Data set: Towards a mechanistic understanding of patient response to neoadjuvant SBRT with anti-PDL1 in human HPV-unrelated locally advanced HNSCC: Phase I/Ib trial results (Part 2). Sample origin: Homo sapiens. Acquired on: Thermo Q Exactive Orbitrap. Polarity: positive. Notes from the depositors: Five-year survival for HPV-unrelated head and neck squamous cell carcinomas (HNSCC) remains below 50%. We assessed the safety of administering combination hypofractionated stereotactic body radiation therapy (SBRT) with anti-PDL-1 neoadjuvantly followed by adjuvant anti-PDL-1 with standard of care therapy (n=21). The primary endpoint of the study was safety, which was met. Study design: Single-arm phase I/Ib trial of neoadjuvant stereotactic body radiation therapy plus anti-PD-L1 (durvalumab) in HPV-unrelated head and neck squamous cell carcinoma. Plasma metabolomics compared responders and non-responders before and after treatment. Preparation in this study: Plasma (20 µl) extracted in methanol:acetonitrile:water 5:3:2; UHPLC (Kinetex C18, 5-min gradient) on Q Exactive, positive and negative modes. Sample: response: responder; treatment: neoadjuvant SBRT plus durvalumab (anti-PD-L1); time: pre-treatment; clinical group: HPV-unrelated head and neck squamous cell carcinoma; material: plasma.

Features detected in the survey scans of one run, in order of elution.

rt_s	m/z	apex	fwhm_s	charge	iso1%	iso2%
218	595.492	5.8e3	4	-	-	-
218	219.976	2.7e3	7	-	-	-
218	214.180	2.3e3	4	-	-	-
218	212.201	2.2e3	9	-	-	-
218	184.133	2.0e3	7	-	-	-
218	273.167	1.9e3	7	-	-	-
218	114.066	1.5e3	2	-	-	-
218	132.035	4.6e3	16	-	-	-
218	796.618	2.0e3	6	-	-	-
218	151.097	1.9e3	6	-	-	-
219	100.063	2.4e4	5	-	-	-
219	72.068	8.3e3	4	-	-	-
219	82.048	4.6e3	5	-	-	-
219	197.103	2.9e3	4	-	-	-
219	261.130	2.6e3	12	-	-	-
219	153.090	2.2e3	5	-	-	-
219	118.050	2.1e3	4	-	-	-
219	730.593	2.1e3	8	-	-	-
219	837.618	2.0e3	4	-	-	-
219	141.066	1.6e3	4	-	-	-
219	355.281	1.5e3	5	-	-	-
219	121.039	1.5e3	4	-	-	-
219	130.095	4.0e3	8	-	-	-
219	152.047	3.2e3	10	-	-	-
219	103.095	2.3e3	8	-	-	-
219	112.519	2.1e3	12	-	-	-
219	228.232	1.9e3	3	-	-	-
219	167.101	1.8e3	4	-	-	-
219	129.066	1.6e3	3	-	-	-
219	147.076	1.5e3	6	-	-	-
219	133.051	1.5e3	4	-	-	-
220	130.086	3.0e3	4	-	-	-
220	807.068	2.8e3	8	-	-	-
220	182.018	1.9e3	4	-	-	-
220	299.110	1.7e3	5	-	-	-
220	142.985	1.3e3	4	-	-	-
220	130.533	2.3e3	7	-	-	-
220	187.071	1.4e3	5	-	-	-
221	753.054	2.0e3	4	-	-	-
221	626.296	1.7e3	6	-	-	-
222	82.945	1.2e5	5	-	-	-
222	122.924	1.0e4	4	-	-	-
222	617.475	9.9e3	3	-	-	-
222	236.998	6.3e3	7	-	-	-
222	123.091	5.1e3	3	-	-	-
222	164.998	4.1e3	7	-	-	-
222	753.556	3.8e3	7	-	-	-
222	600.279	3.4e3	5	-	-	-
222	792.588	3.0e3	7	-	-	-
222	184.112	2.3e3	11	-	-	-
222	107.997	1.3e3	5	-	-	-
222	585.270	1.3e5	3	1	34	8
222	584.262	1.9e4	3	-	-	-
222	607.252	1.6e4	3	1	36	-
222	299.138	1.4e4	3	1	28	-
222	687.193	8.8e3	3	-	-	-
222	538.519	2.7e3	6	-	-	-
223	629.234	3.7e4	4	1	38	-
223	121.974	1.2e5	6	-	-	-
223	123.971	3.8e4	5	-	-	-
223	140.903	2.8e4	5	-	-	-
223	88.076	2.2e4	14	-	-	-
223	163.001	8.3e3	6	-	-	-
223	200.859	7.7e3	4	-	-	-
223	106.001	4.6e3	7	-	-	-
223	119.058	1.8e3	4	-	-	-
224	74.096	3.6e5	5	1	3	-
224	124.087	3.0e5	50	-	-	-
224	89.068	1.9e5	8	1	4	-
224	82.945	1.5e5	3	-	-	-
224	88.112	1.2e5	4	1	4	-
224	132.003	1.0e5	4	1	4	-
224	247.166	7.6e4	3	1	8	-
224	138.906	4.5e4	4	-	-	-
224	203.933	4.3e4	4	-	-	-
224	96.922	4.1e4	3	-	-	-
224	206.894	3.7e4	3	-	-	-
224	196.865	2.4e4	3	-	-	-
224	208.891	2.4e4	3	-	-	-
224	198.862	2.2e4	4	-	-	-
224	118.122	2.1e4	3	-	-	-
224	179.933	2.0e4	5	-	-	-
224	231.928	2.0e4	4	-	-	-
224	158.998	2.0e4	3	-	-	-
224	171.185	1.9e4	3	-	-	-
224	194.117	1.7e4	3	-	-	-
224	306.818	1.7e4	3	-	-	-
224	165.925	1.6e4	4	-	-	-
224	220.865	1.3e4	3	-	-	-
224	181.930	1.3e4	5	-	-	-
224	130.159	1.3e4	4	-	-	-
224	838.509	1.3e4	7	-	-	-
224	165.113	1.2e4	3	-	-	-
224	111.092	1.1e4	3	-	-	-
224	256.820	1.0e4	4	-	-	-
224	308.816	1.0e4	3	-	-	-
224	276.878	8.3e3	3	-	-	-
224	141.102	8.3e3	3	-	-	-
224	160.996	7.9e3	3	-	-	-
224	116.143	7.8e3	3	-	-	-
224	354.285	7.7e3	5	-	-	-
224	250.177	7.5e3	5	-	-	-
224	254.823	7.4e3	4	-	-	-
224	223.884	7.4e3	3	-	-	-
224	90.091	7.2e3	4	-	-	-
224	278.824	6.8e3	4	-	-	-
224	242.847	6.8e3	3	-	-	-
224	116.107	6.8e3	8	-	-	-
224	106.039	6.7e3	7	-	-	-
224	248.056	6.5e3	2	-	-	-
224	204.933	6.4e3	3	-	-	-
224	266.849	6.2e3	3	-	-	-
224	368.425	6.1e3	5	-	-	-
224	519.402	5.9e3	1	-	-	-
224	248.860	5.9e3	3	-	-	-
224	264.852	5.9e3	3	-	-	-
224	840.508	5.9e3	3	-	-	-
224	233.913	5.8e3	3	-	-	-
224	344.866	5.2e3	3	-	-	-
224	154.880	5.1e3	2	-	-	-
224	132.987	5.1e3	2	-	-	-
224	115.087	4.5e3	4	-	-	-
224	261.892	4.4e3	4	-	-	-
224	189.962	4.4e3	4	-	-	-
224	142.901	4.4e3	6	-	-	-
224	174.128	4.3e3	3	-	-	-
224	225.881	4.1e3	3	-	-	-
224	258.817	3.9e3	3	-	-	-
224	144.113	3.8e3	2	-	-	-
224	115.123	3.8e3	3	-	-	-
224	354.894	3.7e3	3	-	-	-
224	244.960	3.5e3	4	-	-	-
224	138.102	3.4e3	16	-	-	-
224	247.884	3.4e3	3	-	-	-
224	770.509	3.2e3	10	-	-	-
224	125.107	3.1e3	5	-	-	-
224	560.500	3.0e3	3	-	-	-
224	281.842	2.9e3	3	-	-	-
224	314.779	2.8e3	4	-	-	-
224	139.123	2.6e3	3	-	-	-
224	788.520	2.5e3	6	-	-	-
224	746.508	2.1e3	3	-	-	-
224	222.052	2.0e3	4	-	-	-
224	126.102	1.6e3	5	-	-	-
224	103.955	3.6e5	3	1	2	42
224	226.951	1.4e5	3	1	4	-
224	69.045	1.3e5	3	1	3	-
224	216.922	1.1e5	3	1	2	33
224	153.139	1.1e5	3	1	8	-
224	150.128	6.2e4	3	1	13	-
224	162.907	4.5e4	3	-	-	-
224	122.096	4.3e4	3	-	-	-
224	148.935	4.3e4	3	-	-	-
224	86.096	3.7e4	5	-	-	-
224	147.977	3.6e4	3	-	-	-
224	121.966	2.8e4	3	-	-	-
224	185.115	1.9e4	6	-	-	-
224	184.889	1.9e4	3	-	-	-
224	136.112	1.8e4	3	-	-	-
224	232.896	1.6e4	2	-	-	-
224	190.902	1.5e4	3	-	-	-
224	150.932	1.2e4	3	-	-	-
224	176.143	1.2e4	3	-	-	-
224	316.847	1.1e4	3	-	-	-
224	262.180	1.0e4	3	-	-	-
224	352.897	1.0e4	3	-	-	-
224	362.926	8.7e3	2	-	-	-
224	171.943	8.3e3	3	-	-	-
224	116.082	7.6e3	3	-	-	-
224	110.071	7.3e3	3	-	-	-
224	135.003	6.7e3	3	-	-	-
224	210.977	6.1e3	2	-	-	-
224	137.096	5.8e3	3	-	-	-
224	252.876	5.1e3	2	-	-	-
224	865.527	4.7e3	6	1	58	-
224	222.867	4.2e3	2	-	-	-
224	173.941	4.2e3	2	-	-	-
224	222.862	4.1e3	4	-	-	-
224	123.092	3.9e3	3	-	-	-
224	112.112	3.7e3	2	-	-	-
224	192.138	3.7e3	2	-	-	-
224	164.143	3.4e3	5	-	-	-
224	896.467	3.0e3	7	-	-	-
224	99.092	2.5e3	11	-	-	-
225	90.977	3.8e5	3	1	1	-
225	158.964	1.5e5	3	-	-	-
225	230.248	8.3e4	2	1	12	-
225	304.299	7.0e4	2	-	-	-
225	107.967	5.4e4	4	-	-	-
225	173.201	3.3e4	2	-	-	-
225	148.993	2.8e4	4	-	-	-
225	242.925	2.2e4	3	-	-	-
225	194.154	1.9e4	3	-	-	-
225	294.938	1.8e4	2	-	-	-
225	106.950	1.6e4	2	-	-	-
225	128.143	1.4e4	2	-	-	-
225	184.170	1.3e4	2	-	-	-
225	199.990	1.3e4	3	-	-	-
225	98.919	1.2e4	4	-	-	-
225	243.941	1.2e4	3	-	-	-
225	94.065	1.1e4	3	-	-	-
225	274.881	1.1e4	3	-	-	-
225	139.915	1.0e4	3	-	-	-
225	226.216	9.8e3	2	-	-	-
225	848.537	8.8e3	3	1	61	-
225	112.896	8.5e3	4	-	-	-
225	230.894	8.5e3	3	-	-	-
225	108.081	7.2e3	2	-	-	-
225	135.067	6.9e3	2	-	-	-
225	258.889	6.8e3	3	-	-	-
225	167.922	6.1e3	3	-	-	-
225	142.123	5.9e3	2	-	-	-
225	430.913	5.9e3	2	-	-	-
225	113.107	5.7e3	2	-	-	-
225	750.542	5.1e3	4	-	-	-
225	342.868	5.0e3	3	-	-	-
225	708.263	5.0e3	2	-	-	-
225	298.881	4.9e3	2	-	-	-
225	148.112	4.8e3	2	-	-	-
225	252.195	4.7e3	5	-	-	-
225	163.907	4.6e3	4	-	-	-
225	182.154	4.5e3	2	-	-	-
225	155.154	4.3e3	3	-	-	-
225	178.159	4.3e3	3	-	-	-
225	900.568	4.3e3	3	-	-	-
225	772.524	3.0e3	4	-	-	-
225	137.107	2.8e3	5	-	-	-
225	225.915	2.6e3	3	-	-	-
225	190.020	2.2e3	3	-	-	-
225	780.551	1.4e5	3	1	52	-
225	100.112	8.9e4	2	-	-	-
225	140.068	6.6e4	2	-	-	-
225	832.582	4.8e4	3	1	49	-
225	332.331	4.4e4	2	1	22	-
225	725.556	4.3e4	3	1	42	19
225	117.139	3.7e4	1	-	-	-
225	258.279	3.5e4	2	-	-	-
225	542.321	3.0e4	3	-	-	-
225	804.551	2.7e4	3	1	66	-
225	830.567	2.5e4	3	1	40	-
225	284.331	2.5e4	2	-	-	-
225	256.299	1.5e4	2	-	-	-
225	568.337	1.3e4	3	-	-	-
225	754.536	1.2e4	3	-	-	-
225	326.378	1.1e4	2	-	-	-
225	796.524	8.9e3	3	-	-	-
225	723.540	6.5e3	3	-	-	-
225	790.571	6.4e3	3	-	-	-
225	769.557	6.1e3	3	-	-	-
225	742.572	5.4e3	2	-	-	-
225	813.617	5.0e3	3	-	-	-
225	389.973	4.3e3	3	-	-	-
226	518.321	5.4e4	2	1	25	-
227	133.033	3.6e5	1	-	-	-
227	114.558	1.9e5	3	-	-	-
227	204.020	2.3e5	4	-	-	-
227	123.049	1.3e5	3	-	-	-
227	340.905	8.9e4	2	-	-	-
227	338.908	8.9e4	1	-	-	-
227	102.532	8.1e4	3	-	-	-
228	104.030	1.4e5	6	-	-	-
228	729.592	8.6e4	1	-	-	-
228	398.762	7.9e4	1	-	-	-
228	339.908	7.8e4	1	-	-	-
228	402.263	7.3e4	2	-	-	-
228	219.032	6.7e4	2	-	-	-
228	146.989	6.4e4	1	-	-	-
228	117.028	3.6e5	1	-	-	-
228	113.518	2.2e5	2	-	-	-
228	92.006	1.0e5	1	-	-	-
229	211.010	3.7e5	5	-	-	-
229	310.161	3.6e5	4	-	-	-
229	354.932	2.5e5	6	-	-	-
229	289.132	2.4e5	4	-	-	-
229	131.021	2.1e5	5	-	-	-
229	808.583	1.9e5	5	-	-	-
229	141.951	1.8e5	4	-	-	-
229	161.995	1.8e5	7	-	-	-
229	130.958	1.1e5	2	-	-	-
229	117.015	1.0e5	3	-	-	-
229	407.748	3.8e5	4	-	-	-
229	297.645	3.8e5	4	-	-	-
229	97.991	3.8e5	7	-	-	-
229	408.247	3.7e5	3	-	-	-
229	810.600	3.7e5	5	1	65	-
229	134.530	3.6e5	6	-	-	-
229	164.067	3.6e5	6	-	-	-
229	167.986	3.4e5	2	-	-	-
229	317.659	3.4e5	3	2	44	-
229	118.028	3.3e5	9	-	-	-
229	288.633	3.3e5	4	-	-	-
229	193.504	3.3e5	2	-	-	-
229	221.994	2.9e5	7	-	-	-
229	184.018	2.8e5	7	-	-	-
229	311.661	2.8e5	3	-	-	-
229	482.323	2.7e5	4	-	-	-
229	289.641	2.6e5	3	-	-	-
229	196.993	2.5e5	19	-	-	-
229	288.640	2.5e5	3	-	-	-
229	343.285	2.5e5	1	2	70	-
229	173.956	2.4e5	5	-	-	-
229	546.355	2.4e5	4	-	-	-
229	380.256	2.3e5	4	-	-	-
229	86.559	2.3e5	3	-	-	-
229	418.747	2.2e5	3	-	-	-
229	121.958	2.2e5	8	-	-	-
229	137.037	2.1e5	8	-	-	-
229	180.044	2.1e5	5	-	-	-
229	122.964	1.9e5	9	-	-	-
229	419.755	1.9e5	5	-	-	-
229	311.162	1.9e5	5	-	-	-
229	240.099	1.9e5	4	-	-	-
229	701.559	1.8e5	4	-	-	-
229	184.073	1.8e5	4	-	-	-
229	544.339	1.8e5	5	-	-	-
229	129.524	1.8e5	7	-	-	-
229	116.517	1.8e5	6	-	-	-
229	104.955	1.8e5	4	-	-	-
229	378.241	1.7e5	3	-	-	-
229	150.988	1.7e5	6	-	-	-
229	117.024	1.7e5	4	-	-	-
229	485.979	1.6e5	5	-	-	-
229	341.923	1.6e5	6	-	-	-
229	336.909	1.5e5	6	-	-	-
229	230.005	1.5e5	5	-	-	-
229	806.569	1.5e5	3	-	-	-
229	432.763	1.5e5	4	-	-	-
229	151.005	1.4e5	3	-	-	-
229	219.981	1.4e5	10	-	-	-
229	142.967	1.4e5	5	-	-	-
229	313.928	1.4e5	3	-	-	-
229	125.963	1.4e5	3	-	-	-
229	108.523	1.4e5	9	-	-	-
229	108.524	1.3e5	6	-	-	-
229	73.532	1.3e5	5	-	-	-
229	216.009	1.3e5	5	-	-	-
229	220.998	1.3e5	7	-	-	-
229	788.613	1.2e5	2	-	-	-
229	92.503	2.7e5	7	-	-	-
229	131.023	1.7e5	10	-	-	-
229	125.956	1.4e5	3	-	-	-
229	207.501	1.3e5	2	-	-	-
229	179.991	1.2e5	9	-	-	-
230	103.011	1.6e5	7	-	-	-
230	134.032	1.2e5	8	-	-	-
230	528.006	2.5e5	5	-	-	-
230	104.008	2.2e5	4	-	-	-
230	125.964	2.2e5	3	-	-	-
230	152.047	2.2e5	4	-	-	-
230	210.016	1.9e5	6	-	-	-
230	288.134	1.7e5	4	-	-	-
230	298.145	1.7e5	4	-	-	-
230	95.003	1.6e5	6	-	-	-
230	108.961	1.5e5	14	-	-	-
230	151.996	1.5e5	18	-	-	-
230	343.924	1.4e5	5	-	-	-
230	330.876	1.2e5	10	-	-	-
230	489.958	3.4e5	5	-	-	-
230	483.981	3.2e5	4	-	-	-
230	488.961	1.6e5	8	-	-	-
230	94.547	1.6e5	8	-	-	-
230	204.011	1.6e5	5	-	-	-
230	482.983	1.4e5	5	-	-	-
230	119.957	1.1e5	17	-	-	-
230	479.986	1.1e5	5	-	-	-
230	315.929	1.0e5	4	-	-	-
230	367.991	1.7e5	7	-	-	-
230	325.881	1.4e5	8	-	-	-
230	96.515	1.2e5	3	-	-	-
231	100.957	3.9e5	9	-	-	-
231	334.911	3.2e5	6	-	-	-
231	102.128	3.1e5	12	-	-	-
231	125.972	3.1e5	12	-	-	-
231	182.962	2.8e5	13	-	-	-
231	323.883	2.7e5	12	-	-	-
231	527.003	2.6e5	5	-	-	-
231	333.913	2.4e5	8	-	-	-
231	166.999	2.2e5	15	-	-	-
231	324.882	2.1e5	5	-	-	-
231	70.991	2.0e5	3	-	-	-
231	224.992	1.9e5	7	-	-	-
231	348.014	1.6e5	8	-	-	-
231	123.955	1.5e5	5	-	-	-
231	520.957	1.4e5	3	-	-	-
231	342.015	1.4e5	7	-	-	-
231	219.499	1.2e5	4	-	-	-
231	184.010	1.2e5	7	-	-	-
231	239.117	1.2e5	2	-	-	-
231	176.492	1.1e5	6	-	-	-
231	234.992	1.1e5	4	-	-	-
231	302.019	2.5e5	8	-	-	-
231	95.060	2.0e5	9	-	-	-
231	191.982	1.9e5	10	-	-	-
231	326.880	1.9e5	13	-	-	-
231	529.005	1.1e5	5	-	-	-
231	315.853	1.1e5	3	-	-	-
231	137.964	1.0e5	5	-	-	-
231	142.991	3.5e5	11	-	-	-
231	325.937	2.4e5	8	-	-	-
231	146.989	1.6e5	9	-	-	-
